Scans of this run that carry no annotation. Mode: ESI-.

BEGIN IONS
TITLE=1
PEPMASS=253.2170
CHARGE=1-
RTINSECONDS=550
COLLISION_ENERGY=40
218.2714 1
253.2175 100
END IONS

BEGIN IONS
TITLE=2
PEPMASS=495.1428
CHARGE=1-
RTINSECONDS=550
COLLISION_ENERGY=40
78.9579 91
100.9322 10
110.9844 14
115.9200 15
116.9273 11
152.9950 33
178.8839 25
179.8916 28
180.8993 15
193.9076 35
194.9159 14
196.8943 35
218.1962 10
218.2244 19
218.2572 61
218.7949 10
218.8159 27
218.8366 34
218.8581 16
218.9432 8
245.2288 9
265.2172 18
266.2225 26
267.2318 61
312.7930 10
407.2296 9
495.1475 100
END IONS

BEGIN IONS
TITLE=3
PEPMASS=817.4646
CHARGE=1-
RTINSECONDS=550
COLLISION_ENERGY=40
78.9579 9
110.9839 8
159.9000 2
167.0109 8
185.0215 6
218.8030 4
218.8233 7
218.8434 6
218.8652 3
227.2010 59
253.1864 4
253.2171 100
395.2199 40
421.2354 44
470.5754 2
END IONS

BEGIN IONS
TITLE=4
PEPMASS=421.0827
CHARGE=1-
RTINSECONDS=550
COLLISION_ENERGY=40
78.9578 2
110.9840 3
185.0213 3
253.2176 100
254.2206 3
END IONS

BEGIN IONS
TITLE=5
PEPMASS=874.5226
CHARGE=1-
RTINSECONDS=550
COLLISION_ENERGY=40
78.9578 8
152.9950 5
217.7732 18
253.2171 50
255.2328 100
256.2367 3
267.2339 3
421.2358 24
452.2784 61
END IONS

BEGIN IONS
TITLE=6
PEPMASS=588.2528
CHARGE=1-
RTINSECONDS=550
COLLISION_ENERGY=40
78.9578 13
101.9343 2
112.9843 22
117.1478 2
140.0101 2
152.9947 5
180.9720 3
196.0385 2
214.0475 3
217.7474 5
217.7865 10
217.8277 4
224.8150 2
224.8373 3
248.9604 11
255.2097 2
255.2328 100
255.2636 4
256.2372 3
267.2335 4
316.9497 5
452.2778 45
520.2670 15
547.4583 2
END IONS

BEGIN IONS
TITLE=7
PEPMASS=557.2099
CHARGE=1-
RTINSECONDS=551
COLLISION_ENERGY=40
78.9577 7
110.9839 5
112.9844 2
152.9945 3
167.0108 7
185.0210 3
253.1860 3
253.2171 100
253.2480 2
254.2201 2
267.2328 3
421.2360 45
489.2220 20
END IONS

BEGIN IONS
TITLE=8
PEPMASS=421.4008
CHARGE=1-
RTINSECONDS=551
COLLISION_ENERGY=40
78.9578 3
110.9840 2
185.0214 3
253.2176 100
254.2205 7
END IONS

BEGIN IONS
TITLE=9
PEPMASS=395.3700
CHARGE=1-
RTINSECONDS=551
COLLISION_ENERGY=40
78.9578 9
110.9840 7
167.0105 10
227.2015 100
228.2049 6
END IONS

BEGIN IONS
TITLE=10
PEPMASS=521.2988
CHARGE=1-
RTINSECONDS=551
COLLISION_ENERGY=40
78.9578 35
99.9248 2
110.9837 3
112.9843 33
116.9276 3
140.0107 6
152.9947 14
167.0101 2
178.8837 8
179.8911 4
180.8985 4
180.9715 3
193.9069 8
194.9144 3
196.0375 12
196.8945 13
210.9088 2
214.0478 4
248.9600 14
253.2167 3
255.2328 41
256.2363 91
267.2328 100
316.9466 4
452.2838 3
453.2815 52
464.2775 34
521.2999 23
END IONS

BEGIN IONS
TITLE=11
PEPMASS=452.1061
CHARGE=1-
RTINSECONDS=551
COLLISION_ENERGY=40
78.9578 4
255.2331 100
END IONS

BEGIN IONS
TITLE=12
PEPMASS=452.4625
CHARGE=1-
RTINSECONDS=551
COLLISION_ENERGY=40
78.9578 3
214.0473 2
255.2331 100
256.2363 6
END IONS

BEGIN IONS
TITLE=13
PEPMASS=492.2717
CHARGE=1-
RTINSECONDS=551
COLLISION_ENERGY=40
78.9578 23
152.9948 33
161.0541 3
197.0592 3
218.2526 8
227.2019 11
238.0490 3
253.1861 4
253.2170 100
254.2208 12
255.2253 3
265.2172 52
267.2330 28
298.7508 3
424.2474 10
481.0730 3
492.2739 56
END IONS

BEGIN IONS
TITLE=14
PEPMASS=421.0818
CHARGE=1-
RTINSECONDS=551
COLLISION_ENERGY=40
78.9578 4
110.9839 3
185.0211 3
253.2175 100
END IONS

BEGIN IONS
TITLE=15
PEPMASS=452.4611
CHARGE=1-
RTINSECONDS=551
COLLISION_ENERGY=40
78.9578 4
217.8949 3
255.2330 100
256.2362 6
END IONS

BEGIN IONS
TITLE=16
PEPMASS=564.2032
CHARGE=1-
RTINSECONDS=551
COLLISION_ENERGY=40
78.9578 84
96.9684 5
99.9244 3
115.9196 4
140.0111 3
141.9586 6
150.9795 3
152.9949 100
178.8831 6
179.8919 8
180.8988 2
187.9614 2
196.0374 7
196.8945 11
217.8773 11
217.9108 4
227.2015 4
235.9196 3
253.2172 53
254.2206 5
255.2320 3
267.2325 27
310.0733 2
407.2218 3
421.2326 3
450.2623 25
504.1618 3
528.1862 2
546.1947 6
564.2036 25
END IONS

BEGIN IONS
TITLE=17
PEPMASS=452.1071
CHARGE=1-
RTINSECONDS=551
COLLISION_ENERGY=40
78.9579 4
255.2330 100
256.2360 3
END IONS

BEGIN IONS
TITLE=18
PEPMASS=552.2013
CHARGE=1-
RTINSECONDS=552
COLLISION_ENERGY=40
78.9578 99
96.9684 18
113.8593 8
116.1389 8
141.9593 17
152.9948 96
178.8831 12
179.8918 17
196.8943 24
218.0253 100
227.2012 17
243.1770 9
253.2186 9
255.2328 27
267.2340 22
268.2370 31
465.2846 23
552.2043 57
END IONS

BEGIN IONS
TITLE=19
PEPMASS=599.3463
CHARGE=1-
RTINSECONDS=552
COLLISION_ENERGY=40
78.9578 10
152.9949 11
218.7869 2
218.8100 5
227.2014 7
267.2330 100
268.2377 4
395.2209 2
464.2776 7
599.3470 29
END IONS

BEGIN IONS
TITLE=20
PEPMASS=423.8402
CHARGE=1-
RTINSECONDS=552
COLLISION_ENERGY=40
78.9579 6
110.9839 4
185.0217 2
218.8437 3
227.2012 8
253.2173 59
254.2206 48
255.2236 100
256.2256 6
END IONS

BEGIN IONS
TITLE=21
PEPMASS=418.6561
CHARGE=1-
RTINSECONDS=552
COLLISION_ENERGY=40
93.7938 7
96.7433 7
171.4823 7
196.9519 7
217.6607 100
415.9238 8
END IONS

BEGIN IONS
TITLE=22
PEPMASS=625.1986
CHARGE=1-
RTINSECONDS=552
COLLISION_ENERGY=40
78.9576 15
110.9845 3
112.9848 16
118.0153 3
152.9947 11
167.0099 5
185.0214 5
193.9586 3
196.0373 3
218.1093 33
253.2172 100
253.2395 3
254.2209 5
267.2333 24
273.1118 3
311.7857 3
421.2360 42
464.2789 8
481.7263 3
489.2245 29
490.2302 3
END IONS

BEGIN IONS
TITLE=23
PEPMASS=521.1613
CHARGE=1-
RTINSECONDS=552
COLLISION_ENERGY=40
78.9579 34
99.9247 7
110.9839 4
112.9846 30
115.9194 3
116.9271 4
140.0107 5
152.9948 10
164.9944 3
178.8835 13
179.8917 8
180.8987 5
180.9719 4
193.9071 14
194.9141 3
196.0384 10
196.8943 21
210.9086 2
248.9609 12
253.2169 5
255.2328 15
256.2361 34
266.9377 3
267.2331 100
268.2363 3
316.9451 3
453.2835 23
464.2779 42
521.1627 45
END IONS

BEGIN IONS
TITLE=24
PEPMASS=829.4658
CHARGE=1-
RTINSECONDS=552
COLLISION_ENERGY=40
78.9579 62
96.9686 4
112.9839 5
152.9949 100
184.1264 3
218.0197 26
253.2172 35
407.2201 70
421.2361 15
489.2257 3
720.7076 2
END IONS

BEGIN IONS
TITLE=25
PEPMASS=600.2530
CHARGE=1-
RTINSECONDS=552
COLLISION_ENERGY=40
78.9578 17
112.9845 4
140.0110 4
152.9950 8
196.0372 10
267.2329 100
268.2365 25
464.2775 48
465.2806 3
532.2618 16
END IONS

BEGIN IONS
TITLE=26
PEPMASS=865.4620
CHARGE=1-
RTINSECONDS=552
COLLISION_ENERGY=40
78.9579 5
110.9841 3
185.0214 3
218.8183 3
218.8386 4
218.8586 2
253.1862 2
253.2172 100
254.2200 4
421.2361 39
865.4630 7
END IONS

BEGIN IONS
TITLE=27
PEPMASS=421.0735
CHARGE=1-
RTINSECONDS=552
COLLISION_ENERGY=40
78.9578 3
110.9840 2
185.0213 2
253.2174 100
END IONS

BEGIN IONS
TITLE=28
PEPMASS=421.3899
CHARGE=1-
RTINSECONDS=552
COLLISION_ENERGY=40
78.9579 3
110.9842 2
185.0212 3
253.2176 100
254.2207 6
END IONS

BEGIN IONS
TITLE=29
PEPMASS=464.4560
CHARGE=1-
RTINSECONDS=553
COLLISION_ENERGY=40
78.9579 14
140.0108 5
196.0374 9
214.0482 2
267.2333 100
268.2363 7
END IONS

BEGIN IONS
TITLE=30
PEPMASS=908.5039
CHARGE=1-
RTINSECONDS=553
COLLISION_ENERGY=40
78.9578 21
110.9841 3
140.0106 3
152.9946 2
185.0216 2
196.0371 9
214.0481 2
218.8498 7
253.2171 73
254.2192 3
267.2329 100
268.2372 3
421.2358 31
464.2777 74
465.2823 4
908.5063 13
END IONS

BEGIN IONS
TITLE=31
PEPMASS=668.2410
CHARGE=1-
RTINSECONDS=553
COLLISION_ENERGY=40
69.0585 3
78.9578 16
112.9845 14
115.9198 3
140.0109 6
196.0371 17
248.8984 3
264.0273 4
267.2329 100
464.2775 57
532.2664 19
548.6366 3
591.0297 4
END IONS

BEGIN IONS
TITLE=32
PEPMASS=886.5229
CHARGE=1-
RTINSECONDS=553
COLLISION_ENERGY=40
78.9578 16
140.0110 4
196.0373 9
253.2172 57
267.2329 100
268.2357 3
421.2359 30
464.2778 86
465.2799 3
END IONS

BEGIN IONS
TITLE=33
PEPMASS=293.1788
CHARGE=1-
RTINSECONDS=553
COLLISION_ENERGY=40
96.9590 78
293.1795 100
END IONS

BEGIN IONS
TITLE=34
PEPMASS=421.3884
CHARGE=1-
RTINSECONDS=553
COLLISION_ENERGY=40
78.9578 3
110.9840 3
185.0213 3
253.2175 100
254.2208 5
END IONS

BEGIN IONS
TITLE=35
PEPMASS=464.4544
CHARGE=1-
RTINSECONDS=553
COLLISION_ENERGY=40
78.9578 14
140.0107 5
196.0372 9
267.2332 100
268.2361 8
END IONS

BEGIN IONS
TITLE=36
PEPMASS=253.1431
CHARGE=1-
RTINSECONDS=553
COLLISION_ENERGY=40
253.1561 1
253.1670 1
253.2176 100
253.2671 1
253.2829 1
END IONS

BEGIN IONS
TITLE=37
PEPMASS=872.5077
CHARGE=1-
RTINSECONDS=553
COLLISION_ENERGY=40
62.9876 2
78.9579 75
96.9682 6
112.9844 6
152.9949 100
171.0060 3
196.0369 4
217.7467 5
217.7724 32
253.2173 7
267.2328 48
268.2393 3
382.1435 3
407.2205 66
434.3618 3
464.2782 42
532.2710 4
END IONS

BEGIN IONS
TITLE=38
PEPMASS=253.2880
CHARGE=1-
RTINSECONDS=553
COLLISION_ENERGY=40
253.1398 1
253.1524 1
253.2175 100
253.2666 1
253.2793 1
END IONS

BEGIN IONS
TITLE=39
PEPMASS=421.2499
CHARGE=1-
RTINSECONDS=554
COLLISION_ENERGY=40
78.9578 3
110.9839 2
185.0212 3
253.2175 100
254.2205 5
END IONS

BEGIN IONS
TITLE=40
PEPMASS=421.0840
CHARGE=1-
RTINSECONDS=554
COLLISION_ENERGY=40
78.9578 3
110.9840 3
185.0214 3
218.1058 2
253.2175 100
END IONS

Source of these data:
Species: Edwardsiella tarda
Instrument: Agilent 6470A
Preparation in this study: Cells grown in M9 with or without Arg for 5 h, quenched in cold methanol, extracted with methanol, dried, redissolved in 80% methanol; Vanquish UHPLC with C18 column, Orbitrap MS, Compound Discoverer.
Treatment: exogenous L-arginine
Medium: M9 minimal medium
Time: 5 h
Material: Bacterial cells
Strain: ATCC 15947
Title: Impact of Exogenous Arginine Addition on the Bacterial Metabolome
